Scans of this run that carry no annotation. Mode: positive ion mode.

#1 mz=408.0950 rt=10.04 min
292.9821 100
390.0849 92
305.9896 92
293.9874 38
252.9605 31
291.9756 27
334.0206 26
320.0047 22
391.0883 21
220.9907 20
348.0399 20
251.9529 16
250.9469 15
169.9781 15

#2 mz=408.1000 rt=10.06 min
292.9815 100
390.0864 79
305.9904 69
293.9864 32
334.0234 27
348.0381 25
252.9596 24
291.9748 24
220.9903 24
169.9783 19
251.9537 17
306.9937 15
320.0061 15
391.0857 13

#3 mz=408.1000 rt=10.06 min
292.9808 100
390.0851 84
305.9903 74
334.0222 34
293.9868 32
252.9608 30
291.9749 23
220.9900 23
348.0378 20
251.9556 20
391.0879 18
320.0055 18
169.9776 16
250.9497 14

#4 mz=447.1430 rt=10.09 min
390.0854 100
292.9815 53
305.9901 38
334.0215 24
406.1172 22
391.0876 21
293.9875 17
291.9748 16
348.0374 16
364.1043 15
252.9626 13
413.1567 10
320.0060 10
392.0822 9

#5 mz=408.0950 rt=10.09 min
292.9818 100
390.0849 79
305.9896 73
252.9622 35
334.0215 32
293.9861 30
348.0384 23
291.9733 21
251.9542 21
391.0889 20
220.9910 17
320.0070 16
169.9782 15
294.9811 14

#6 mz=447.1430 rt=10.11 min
390.0855 100
292.9814 45
305.9900 30
406.1165 23
334.0224 19
391.0876 19
291.9750 14
364.1067 14
392.0835 13
293.9867 13
348.0359 13
413.1551 11
252.9615 10
320.0061 9

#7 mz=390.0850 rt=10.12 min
292.9819 100
120.0846 67
305.9897 61
220.9898 44
252.9609 31
141.9814 24
293.9843 23
306.9898 23
169.9776 23
320.0055 18
251.9537 17
168.9677 17
98.0105 16
232.0096 15

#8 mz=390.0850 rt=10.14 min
292.9835 100
141.9821 81
305.9895 71
220.9902 61
252.9626 54
120.0847 44
266.9795 36
98.0107 35
169.9776 34
334.0248 34
320.0054 32
251.9538 29
306.9951 29
224.9660 29

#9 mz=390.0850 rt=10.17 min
141.9828 100
266.9789 69
350.0896 52
224.9676 43
306.9986 35
248.9680 23
235.0054 23
374.0876 23
165.9818 22
98.0091 21
183.9949 20
292.9821 17
320.0067 16
223.0041 13

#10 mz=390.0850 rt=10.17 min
141.9826 100
266.9795 64
350.0902 55
224.9667 35
306.9982 34
248.9690 26
165.9830 25
183.9938 23
374.0893 23
98.0091 23
320.0045 17
235.0068 15
223.0053 14
292.9824 13

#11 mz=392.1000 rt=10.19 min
392.1012 100
141.9820 58
266.9783 38
350.0905 34
224.9660 20
306.9990 18
165.9828 17
374.0898 14
248.9683 14
183.9938 13
98.0095 13
235.0046 12
320.0062 11
223.0047 8

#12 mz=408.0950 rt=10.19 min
292.9804 100
390.0857 66
305.9905 64
252.9609 30
334.0230 30
293.9845 25
251.9526 23
348.0391 19
220.9889 19
291.9756 18
169.9769 17
391.0852 16
320.0055 14
250.9458 13

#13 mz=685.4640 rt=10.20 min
199.1855 100
227.1833 65
86.1001 62
201.1284 37
328.1935 18
229.1245 18
185.1713 13
200.1908 13
183.1164 11
245.1938 10
215.1088 9
342.2099 8
395.2789 7
187.1109 6

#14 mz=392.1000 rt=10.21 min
392.1011 100
141.9818 74
266.9791 40
350.0899 30
224.9678 28
306.9970 26
183.9943 22
165.9836 21
374.0911 15
235.0065 14
248.9678 13
98.0090 13
223.0052 9
192.9948 8

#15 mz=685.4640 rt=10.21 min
199.1866 100
86.1008 73
201.1293 51
227.1824 49
229.1245 24
328.1936 21
185.1693 14
267.2514 12
200.1924 11
228.1870 10
183.1180 9
296.2070 9
342.2165 9
215.1092 9

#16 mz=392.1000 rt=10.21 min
392.1017 100
141.9822 61
350.0867 37
266.9788 34
224.9671 25
306.9971 19
248.9676 17
183.9948 15
235.0054 13
165.9824 12
374.0935 12
320.0063 11
98.0098 8
182.9869 7

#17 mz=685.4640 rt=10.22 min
199.1853 100
86.0999 63
201.1295 57
227.1818 49
229.1237 18
185.1700 17
328.1962 15
183.1196 13
342.2107 13
154.1664 12
215.1070 8
200.1931 8
267.2489 7
245.1956 7

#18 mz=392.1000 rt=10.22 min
392.1008 100
141.9831 79
266.9800 45
350.0910 29
224.9644 26
165.9824 25
183.9929 23
307.0003 21
320.0064 14
98.0102 13
374.0891 12
235.0063 11
248.9686 11
223.0064 10

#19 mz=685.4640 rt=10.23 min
199.1871 100
227.1820 63
86.0999 59
201.1302 43
328.1934 21
229.1231 19
185.1692 13
342.2106 12
154.1646 8
267.2515 8
213.1677 7
228.1833 6
183.1178 6
297.2059 6

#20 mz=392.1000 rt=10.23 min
392.1010 100
141.9820 66
350.0884 36
266.9782 35
224.9660 25
248.9682 21
306.9958 20
374.0901 17
235.0049 16
183.9931 15
165.9823 13
98.0096 13
320.0025 12
223.0063 11

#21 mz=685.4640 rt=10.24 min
199.1865 100
227.1817 57
86.1003 54
201.1283 42
328.1958 15
185.1697 12
342.2090 12
229.1277 11
200.1896 11
215.1107 9
183.1187 7
228.1846 7
267.2507 7
72.0849 7

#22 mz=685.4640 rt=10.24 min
199.1852 100
86.0999 56
201.1300 49
227.1799 45
185.1709 18
328.1935 17
267.2487 13
215.1079 12
200.1894 8
229.1239 8
342.2090 7
183.1149 6
245.1923 5
87.1037 5

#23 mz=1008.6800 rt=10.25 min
328.1955 100
455.3206 66
356.2497 63
213.1659 62
338.2387 62
86.0997 56
199.1856 56
185.1688 43
201.1297 42
342.2347 39
324.2212 39
227.1799 35
441.2800 34
229.1258 30

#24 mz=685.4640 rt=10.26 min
199.1857 100
86.0997 56
201.1299 52
227.1798 52
328.1974 15
229.1247 14
213.1668 10
267.2511 10
202.1332 9
185.1685 9
253.2398 8
342.2136 8
183.1180 8
296.2072 8

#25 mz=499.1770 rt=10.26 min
457.1649 100
499.1773 79
481.1636 66
482.1658 20
458.1610 18
374.0887 17
423.1759 15
376.0942 10
388.1046 8
483.1592 7
369.0385 6
459.1614 6
174.0977 5
389.1056 5

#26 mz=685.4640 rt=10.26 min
199.1861 100
86.1001 72
227.1810 61
201.1285 45
328.1925 24
215.1102 19
185.1712 18
229.1252 14
183.1190 13
200.1890 12
213.1633 11
342.2120 8
296.2031 8
72.0845 6

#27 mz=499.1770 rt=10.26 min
457.1643 100
499.1776 79
481.1653 66
458.1664 22
423.1735 17
374.0861 17
482.1646 16
459.1643 12
483.1624 10
376.0728 8
388.1060 7
350.0847 7
465.1861 6
429.1345 6

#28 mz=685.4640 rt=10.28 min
199.1866 100
86.0994 78
227.1824 75
201.1300 57
229.1240 29
328.1942 18
215.1109 16
183.1176 15
185.1735 13
213.1668 12
245.1920 10
202.1333 9
228.1872 7
267.2592 7

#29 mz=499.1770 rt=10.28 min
457.1663 100
499.1761 76
481.1653 73
458.1690 23
482.1649 18
374.0919 15
423.1776 12
429.1355 10
388.1049 9
376.0681 7
396.0616 6
483.1590 6
390.1203 6
375.0866 5

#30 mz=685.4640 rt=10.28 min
199.1864 100
201.1294 65
86.1004 59
227.1825 46
328.1976 23
229.1234 14
154.1628 10
185.1691 10
183.1190 10
296.2051 8
342.2072 8
200.1913 7
215.1071 7
295.2408 6

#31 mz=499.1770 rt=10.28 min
457.1647 100
499.1760 71
481.1647 69
458.1664 23
482.1678 18
374.0925 15
376.0715 14
388.1008 11
483.1657 11
423.1776 10
459.1652 9
376.1038 7
174.0990 7
429.1312 7

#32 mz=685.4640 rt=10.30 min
199.1852 100
86.1005 69
227.1818 58
201.1315 41
229.1258 24
328.1933 16
185.1672 16
213.1668 12
267.2510 11
296.2049 10
342.2050 9
200.1882 7
183.1192 6
72.0852 6

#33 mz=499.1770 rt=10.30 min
457.1649 100
499.1751 70
481.1659 65
458.1670 20
482.1714 13
459.1632 11
374.0917 11
376.1053 10
423.1743 8
429.1304 8
376.0681 8
390.1122 8
388.1067 7
174.0960 7

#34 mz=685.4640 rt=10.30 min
199.1861 100
86.1003 64
227.1833 56
201.1293 50
328.1950 19
200.1907 15
185.1706 13
229.1208 13
441.2770 13
183.1174 12
342.2154 12
215.1100 11
154.1627 10
228.1841 9

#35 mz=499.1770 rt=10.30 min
457.1639 100
499.1761 97
481.1674 71
458.1700 24
482.1647 20
483.1679 15
423.1751 14
374.0922 14
459.1590 13
376.0780 11
174.0965 10
375.0840 10
388.1034 9
305.9962 8

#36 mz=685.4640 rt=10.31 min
199.1851 100
86.1005 75
201.1287 48
227.1825 32
328.1937 29
185.1718 25
229.1241 23
200.1895 19
215.1046 18
228.1824 12
154.1644 11
183.1166 10
342.1981 10
342.2246 9

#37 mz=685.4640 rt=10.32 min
199.1861 100
86.1002 75
227.1816 66
201.1296 56
185.1685 28
328.1940 20
229.1263 16
342.2099 16
183.1179 15
200.1891 13
282.1934 12
228.1821 11
87.1045 11
154.1645 10

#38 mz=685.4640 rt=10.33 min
199.1860 100
86.1009 87
227.1814 63
201.1280 41
328.1960 19
200.1887 18
229.1265 18
154.1644 12
342.2104 12
185.1697 12
296.2069 11
215.1068 11
267.2458 9
183.1179 8

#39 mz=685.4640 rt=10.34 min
199.1862 100
86.1001 56
201.1287 43
227.1811 41
328.1965 25
200.1894 13
229.1237 12
185.1723 10
215.1092 9
342.2107 9
154.1646 8
245.1920 8
267.2481 8
183.1216 7

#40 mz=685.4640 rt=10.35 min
199.1862 100
86.0998 62
201.1296 47
227.1835 45
328.1951 18
215.1078 15
229.1238 15
185.1716 14
200.1895 13
183.1193 11
213.1647 10
296.2039 9
245.1960 7
396.2656 5

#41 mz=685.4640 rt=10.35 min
199.1864 100
86.1007 61
201.1277 56
227.1829 55
328.1935 16
183.1184 12
200.1886 12
185.1714 11
215.1123 11
296.2055 11
229.1255 10
342.2092 9
267.2492 9
187.1138 9

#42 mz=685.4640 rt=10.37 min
199.1859 100
86.0991 59
227.1815 55
201.1301 47
328.1977 20
229.1228 18
342.2084 14
183.1213 14
185.1684 11
154.1626 8
215.1061 7
228.1842 6
245.1942 6
200.1881 6

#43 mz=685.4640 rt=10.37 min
199.1859 100
86.0999 86
201.1287 60
227.1824 57
328.1926 24
215.1091 15
154.1620 13
229.1241 12
185.1674 9
183.1200 8
213.1661 7
72.0844 7
441.2757 7
245.1878 7

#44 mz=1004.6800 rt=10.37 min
338.2407 100
86.1006 78
405.3226 63
395.2754 61
227.1812 47
433.3135 46
185.1695 42
667.4547 40
451.3306 40
296.2032 38
356.2479 35
546.4002 32
423.3296 31
547.4132 31

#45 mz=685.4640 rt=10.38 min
199.1860 100
86.0996 75
227.1807 70
201.1302 60
328.1954 17
329.1957 16
200.1890 15
185.1678 15
229.1246 14
215.1072 14
213.1655 13
183.1179 10
295.2475 9
228.1812 9

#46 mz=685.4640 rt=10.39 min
199.1872 100
86.1005 50
227.1825 45
201.1294 35
328.1941 20
229.1259 16
185.1709 16
200.1896 13
183.1163 10
215.1104 10
296.2015 8
395.2736 8
245.1906 7
202.1314 7

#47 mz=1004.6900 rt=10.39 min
86.1003 100
338.2368 94
395.2715 76
451.3280 66
433.3111 53
405.3197 47
199.1860 44
296.2028 42
282.1889 41
356.2502 36
209.1962 29
283.2021 28
339.2437 25
253.2317 23

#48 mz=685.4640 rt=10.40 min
199.1860 100
86.1002 77
201.1291 66
227.1810 56
328.1924 22
183.1187 21
154.1618 19
215.1092 15
229.1227 13
213.1631 11
267.2506 7
228.1791 7
441.2680 7
185.1706 6

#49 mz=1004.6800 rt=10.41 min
338.2379 100
86.1000 72
433.3154 68
320.2268 57
405.3179 51
395.2761 46
199.1875 46
209.1944 40
185.1731 29
667.4550 26
554.3587 25
564.4073 25
227.1799 24
451.3347 23

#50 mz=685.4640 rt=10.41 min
199.1854 100
86.1000 70
201.1284 57
227.1831 52
328.1920 19
185.1717 18
229.1186 15
228.1817 13
183.1160 12
215.1055 12
245.1944 11
200.1867 11
267.2457 10
154.1643 8

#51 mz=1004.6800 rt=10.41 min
338.2404 100
451.3242 93
433.3129 93
320.2304 75
86.1016 74
405.3253 60
395.2735 59
209.1959 50
296.2061 50
185.1697 40
667.4507 38
282.1816 36
356.2573 30
547.4106 30

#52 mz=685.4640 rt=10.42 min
199.1860 100
86.0992 73
227.1828 56
201.1289 48
229.1256 21
185.1699 19
200.1852 15
267.2504 13
328.1955 12
215.1069 9
213.1689 8
183.1181 7
154.1625 7
187.1139 6

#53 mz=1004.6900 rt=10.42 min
338.2385 100
86.1005 83
433.3134 59
405.3177 50
296.2040 44
546.4052 40
342.2117 36
356.2449 36
199.1870 34
320.2276 33
667.4480 32
441.2811 31
451.3292 28
185.1695 24

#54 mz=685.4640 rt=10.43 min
199.1860 100
86.0999 69
227.1818 58
201.1288 54
185.1708 16
229.1259 14
328.1955 12
183.1180 10
215.1072 10
200.1884 9
267.2522 9
154.1665 8
72.0835 8
245.1945 7

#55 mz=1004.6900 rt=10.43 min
338.2389 100
86.1000 91
405.3190 64
433.3103 61
320.2294 61
395.2729 57
451.3214 53
296.2103 52
185.1733 42
667.4514 41
282.1858 40
546.4007 32
227.1799 29
197.1346 26

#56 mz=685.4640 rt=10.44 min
199.1861 100
227.1820 75
86.1000 75
201.1305 51
229.1249 22
328.1933 19
215.1068 17
200.1903 14
185.1660 13
213.1673 12
245.1913 9
267.2521 8
296.2077 7
87.1028 7

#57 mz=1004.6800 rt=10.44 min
338.2402 100
86.0998 80
395.2777 57
451.3295 53
433.3163 53
320.2309 53
667.4518 45
546.4044 37
227.1805 35
296.2040 33
209.1975 30
423.3281 30
183.1176 29
564.4105 28

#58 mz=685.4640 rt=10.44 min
199.1864 100
86.1012 62
201.1285 54
227.1805 46
328.1923 17
183.1178 13
229.1256 11
154.1651 10
185.1723 10
213.1675 9
215.1111 8
228.1841 8
200.1878 8
342.2133 7

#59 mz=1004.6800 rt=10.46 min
86.1001 100
338.2411 96
433.3140 82
320.2287 80
405.3175 78
395.2761 55
667.4527 48
451.3302 43
199.1886 35
546.4041 34
296.2053 33
564.4086 32
356.2481 30
409.2875 29

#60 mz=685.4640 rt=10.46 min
199.1851 100
86.1001 68
227.1810 55
201.1284 46
229.1249 23
328.1941 16
185.1685 13
267.2526 12
183.1156 12
245.1967 11
342.2103 10
200.1871 9
296.2037 6
228.1856 6

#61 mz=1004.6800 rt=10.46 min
86.1006 100
405.3203 99
338.2403 95
320.2305 88
433.3141 86
296.2046 76
395.2795 55
667.4449 51
183.1176 43
185.1684 43
227.1838 39
282.1856 38
564.4120 37
546.4010 37

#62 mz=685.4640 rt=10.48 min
199.1864 100
201.1277 70
86.1001 70
227.1820 61
328.1947 17
185.1699 16
183.1174 16
229.1240 14
245.1925 9
228.1830 9
200.1881 8
187.1103 7
215.1140 7
441.2862 7

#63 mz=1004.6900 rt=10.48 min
338.2378 100
86.1001 94
433.3157 81
395.2738 77
451.3270 72
292.2330 66
667.4476 60
320.2271 53
546.3817 48
209.1906 46
199.1896 43
296.2067 37
211.1175 37
197.1334 34

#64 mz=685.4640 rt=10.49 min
199.1865 100
86.0995 72
201.1281 59
227.1809 57
328.1954 17
229.1255 16
183.1175 13
185.1685 12
200.1883 12
154.1634 11
215.1082 11
267.2513 11
228.1849 8
441.2797 8

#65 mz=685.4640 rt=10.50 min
199.1867 100
86.0995 69
227.1817 58
201.1279 55
229.1251 25
328.1939 19
187.1119 17
185.1678 15
215.1109 14
183.1180 11
267.2495 10
213.1650 9
342.2119 9
295.2437 8

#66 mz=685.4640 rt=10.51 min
199.1862 100
86.0999 78
227.1809 75
201.1276 56
328.1941 40
267.2507 17
183.1139 15
229.1236 15
215.1081 14
228.1832 13
185.1717 13
213.1627 13
295.2440 10
245.1938 9

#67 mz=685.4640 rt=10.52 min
199.1870 100
86.1003 59
201.1293 45
227.1821 37
328.1975 17
154.1647 15
185.1700 14
200.1881 13
215.1104 12
267.2519 11
229.1221 10
183.1166 9
245.1942 6
296.2011 5

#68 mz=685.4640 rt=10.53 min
199.1857 100
86.1000 70
227.1807 61
201.1273 47
328.1965 24
229.1232 21
185.1703 18
200.1883 17
215.1064 13
245.1904 12
183.1194 10
187.1116 10
154.1619 9
228.1859 9

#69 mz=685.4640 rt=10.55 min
199.1863 100
86.0999 67
201.1304 55
227.1806 40
328.1976 28
229.1204 18
183.1176 14
342.2147 14
185.1709 14
267.2506 11
295.2454 9
329.1992 9
253.2301 9
200.1917 9

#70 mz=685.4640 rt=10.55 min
86.0995 100
199.1860 98
201.1290 76
227.1813 69
328.1935 27
229.1246 21
245.1894 19
200.1902 19
342.2127 17
267.2504 13
183.1166 13
169.0981 13
185.1698 12
213.1744 11

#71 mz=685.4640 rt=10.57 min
199.1862 100
86.1000 65
201.1285 51
227.1822 36
328.1954 21
215.1071 16
185.1730 16
213.1659 15
183.1180 15
200.1889 14
202.1342 8
281.2310 8
342.2072 8
229.1212 8

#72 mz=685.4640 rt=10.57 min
199.1862 100
86.1001 78
201.1277 48
227.1823 46
229.1236 29
328.1926 24
185.1703 19
183.1191 14
342.2084 12
267.2506 10
132.1072 10
441.2742 9
253.2294 9
200.1889 8

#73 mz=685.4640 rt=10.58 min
199.1864 100
86.1001 66
201.1286 61
227.1819 55
328.1921 30
229.1229 18
185.1721 17
183.1173 14
213.1657 14
296.2063 14
228.1823 13
342.2117 13
200.1886 12
154.1644 12

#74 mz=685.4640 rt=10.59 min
199.1859 100
227.1823 50
201.1290 45
86.1002 44
328.1939 25
183.1179 16
295.2419 13
245.1926 12
229.1221 11
185.1711 11
441.2784 10
267.2464 10
329.1987 9
213.1624 8

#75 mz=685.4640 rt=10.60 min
199.1873 100
86.0994 92
227.1829 83
201.1292 76
229.1250 31
328.1947 27
200.1873 19
245.1856 13
215.1060 13
342.2033 13
185.1693 12
213.1636 10
230.1334 10
295.2374 10

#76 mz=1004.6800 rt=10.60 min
395.2744 100
667.4520 99
338.2406 76
554.3683 53
296.2041 52
227.1820 52
199.1864 46
282.1888 40
441.2816 36
342.2095 35
356.2513 31
409.2876 30
86.1004 28
668.4531 27

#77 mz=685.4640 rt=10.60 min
199.1855 100
227.1833 89
86.1004 71
201.1282 50
213.1658 18
245.1943 15
328.1962 15
215.1070 15
329.1918 12
267.2518 11
229.1231 10
154.1607 10
121.0165 10
185.1691 10

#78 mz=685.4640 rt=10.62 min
199.1876 100
86.1003 95
227.1821 77
201.1283 64
229.1241 32
183.1169 25
185.1719 24
202.1306 21
342.2188 20
328.1962 19
228.1791 16
215.1097 13
200.1838 12
283.1748 12

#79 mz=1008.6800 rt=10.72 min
356.2512 100
338.2395 92
227.1815 80
328.1935 69
441.2811 59
469.3372 57
199.1862 55
86.0999 44
201.1287 44
451.3270 36
229.1244 35
671.4473 23
342.2104 23
231.1763 22

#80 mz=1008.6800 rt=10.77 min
227.1812 100
356.2496 89
338.2388 87
328.1939 80
201.1292 63
469.3366 62
199.1866 61
86.1001 59
441.2819 58
229.1251 41
342.2122 31
451.3242 31
185.1718 24
455.3279 22

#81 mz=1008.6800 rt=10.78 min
356.2506 100
338.2405 99
227.1832 89
86.0998 74
441.2795 72
328.1960 67
199.1871 64
201.1289 62
469.3357 61
342.2154 46
229.1251 45
451.3263 38
455.3115 27
395.2739 25

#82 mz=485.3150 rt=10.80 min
204.0597 100
220.1255 58
133.0621 51
361.2293 48
141.0746 36
348.0353 36
292.9848 35
143.0921 35
145.1040 33
121.1061 33
133.1037 30
324.0362 29
230.1719 28
396.0337 23

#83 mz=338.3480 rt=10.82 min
93.0736 100
97.1051 90
83.0890 90
81.0738 82
97.0683 80
95.0903 76
69.0729 57
109.1050 55
107.0882 53
79.0577 49
111.0847 37
135.1205 34
114.0944 31
121.1062 26

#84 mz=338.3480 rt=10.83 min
93.0739 100
81.0733 99
95.0900 95
83.0896 90
107.0885 80
97.1050 66
69.0729 60
97.0678 58
91.0578 56
79.0579 56
111.0831 52
135.1208 44
121.1062 37
100.0798 34

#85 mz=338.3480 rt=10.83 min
83.0886 100
107.0898 80
93.0729 66
79.0589 64
81.0737 63
95.0887 62
97.1049 57
97.0693 48
121.1055 44
135.1188 39
100.0794 33
69.0737 31
91.0580 29
111.0835 28

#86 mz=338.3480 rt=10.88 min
95.0906 100
83.0886 96
93.0738 85
107.0905 75
81.0732 70
97.1059 69
69.0732 66
97.0683 51
135.1194 48
79.0595 46
77.0421 43
111.0826 41
91.0568 38
109.1057 33

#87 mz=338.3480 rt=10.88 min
95.0892 100
93.0728 97
81.0739 75
107.0893 71
97.1050 67
97.0690 61
83.0886 56
79.0585 55
121.1069 49
69.0734 46
91.0573 44
77.0444 37
111.0850 28
86.0991 26

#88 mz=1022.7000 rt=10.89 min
328.1949 100
213.1645 81
86.1004 79
469.3380 78
201.1293 70
338.2425 64
227.1822 62
185.1700 59
370.2668 59
199.1855 57
356.2502 55
451.3259 54
352.2564 54
229.1246 52

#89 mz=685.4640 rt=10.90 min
199.1860 100
86.1005 75
201.1288 54
227.1819 45
185.1710 12
267.2494 11
154.1609 11
215.1076 10
328.1892 10
200.1857 10
213.1650 9
229.1259 9
183.1183 8
329.2002 6

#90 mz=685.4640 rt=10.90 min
199.1864 100
227.1825 67
86.1004 62
201.1287 48
328.1949 25
229.1232 23
185.1744 15
215.1082 15
183.1204 14
342.2154 13
200.1909 12
213.1659 10
296.2035 9
154.1621 8

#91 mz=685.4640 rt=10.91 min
199.1859 100
86.0996 71
201.1291 49
227.1821 40
328.1955 19
267.2514 14
185.1693 13
229.1250 12
183.1176 10
342.2025 9
395.2676 7
213.1687 6
202.1330 6
154.1680 5
